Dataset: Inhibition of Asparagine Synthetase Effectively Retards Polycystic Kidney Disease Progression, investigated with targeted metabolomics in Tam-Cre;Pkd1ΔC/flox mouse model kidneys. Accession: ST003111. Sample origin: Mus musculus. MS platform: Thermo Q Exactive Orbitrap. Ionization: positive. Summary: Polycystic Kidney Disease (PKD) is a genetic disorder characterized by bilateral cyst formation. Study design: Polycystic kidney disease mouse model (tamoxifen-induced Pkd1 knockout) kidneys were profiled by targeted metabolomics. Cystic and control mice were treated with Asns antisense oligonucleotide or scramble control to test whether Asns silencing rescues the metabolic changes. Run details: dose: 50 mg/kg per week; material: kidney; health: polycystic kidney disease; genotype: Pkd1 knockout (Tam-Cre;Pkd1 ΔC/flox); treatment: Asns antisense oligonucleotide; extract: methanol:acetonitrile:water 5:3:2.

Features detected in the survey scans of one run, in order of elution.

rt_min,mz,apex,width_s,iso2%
2.38,84.064,2.1e5,4,-
2.38,559.384,2.1e5,1,-
2.38,378.321,1.9e5,2,-
2.38,657.113,1.4e5,2,-
2.38,671.788,1.2e5,3,-
2.38,68.049,1.1e5,4,-
2.38,72.044,1.0e5,4,-
2.38,602.426,1.0e5,1,-
2.38,137.082,1.0e5,9,-
2.38,154.097,9.9e4,9,-
2.38,658.765,9.0e4,4,-
2.38,126.066,9.0e4,6,-
2.38,379.325,8.1e4,1,-
2.38,209.154,7.6e4,1,-
2.38,86.060,7.1e4,18,-
2.38,142.134,6.9e4,6,-
2.38,414.358,6.5e4,6,-
2.38,527.904,6.2e4,2,-
2.38,119.082,5.1e4,3,-
2.38,177.077,4.9e4,3,-
2.38,308.280,1.4e6,2,-
2.38,336.311,4.3e5,2,-
2.38,334.295,2.8e5,2,-
2.38,111.522,1.9e5,2,-
2.38,644.089,1.4e5,3,-
2.38,445.120,1.2e5,6,-
2.38,174.090,1.0e5,8,-
2.38,90.009,9.4e4,5,-
2.38,140.996,4.7e4,20,-
2.38,560.416,6.1e5,1,-
2.38,553.314,4.0e5,1,-
2.38,515.358,2.3e5,1,-
2.38,108.068,1.6e5,6,-
2.38,247.227,8.2e4,1,-
2.38,467.102,8.2e4,7,-
2.39,516.390,1.0e6,1,-
2.39,421.233,9.4e5,2,-
2.39,471.332,3.2e5,1,-
2.39,221.154,2.2e5,1,-
2.39,514.374,2.1e5,1,-
2.39,642.437,1.3e5,2,-
2.39,627.762,1.2e5,2,-
2.39,99.014,1.2e5,2,-
2.39,407.250,5.9e4,5,-
2.39,427.305,6.1e5,1,-
2.39,465.261,4.1e5,1,-
2.39,509.288,3.7e5,1,-
2.39,470.348,3.5e5,1,-
2.39,613.086,1.6e5,3,-
2.39,629.414,1.4e5,2,-
2.39,614.738,1.3e5,3,-
2.39,269.209,1.1e5,2,-
2.39,598.411,1.1e5,3,-
2.39,644.424,9.9e4,4,-
2.39,529.880,9.9e4,4,-
2.39,527.403,8.1e4,3,-
2.39,75.100,8.1e4,3,-
2.39,306.264,5.8e4,1,-
2.39,112.520,5.6e4,7,-
2.40,428.337,1.3e6,1,-
2.40,383.279,9.7e5,1,-
2.40,426.321,5.0e5,1,-
2.40,505.390,7.8e4,4,-
2.40,86.073,5.5e4,3,-
2.40,384.311,4.9e5,1,-
2.40,382.295,2.7e5,1,-
2.40,227.128,1.9e5,1,-
2.40,377.209,1.2e5,1,-
2.40,585.387,1.1e5,3,-
2.40,568.387,6.9e4,1,-
2.41,288.199,2.3e5,2,-
2.41,600.063,1.3e5,2,-
2.41,661.411,1.1e5,1,-
2.41,111.075,7.4e4,12,-
2.41,663.889,6.2e4,1,-
2.41,327.381,7.9e5,5,-
2.41,639.398,1.5e5,1,-
2.41,583.735,1.2e5,2,-
2.41,569.394,7.9e4,2,-
2.41,228.232,4.8e4,2,-
2.42,279.159,7.6e5,2,-
2.42,149.023,2.7e5,2,-
2.42,570.712,8.4e4,2,-
2.42,641.876,7.7e4,1,-
2.42,205.086,7.5e4,1,-
2.42,556.371,5.7e4,3,-
2.42,617.385,1.8e5,2,-
2.42,619.862,9.8e4,1,-
2.42,108.056,6.9e4,10,-
2.43,595.372,2.9e5,1,-
2.43,597.849,1.6e5,1,-
2.43,569.060,1.2e5,3,-
2.43,504.826,9.5e4,1,-
2.43,502.348,8.9e4,1,-
2.43,385.347,8.0e4,10,-
2.43,854.569,6.0e4,2,-
2.43,177.164,4.0e5,1,-
2.43,195.174,2.2e5,2,-
2.43,575.836,1.7e5,1,-
2.43,328.385,8.7e4,5,-
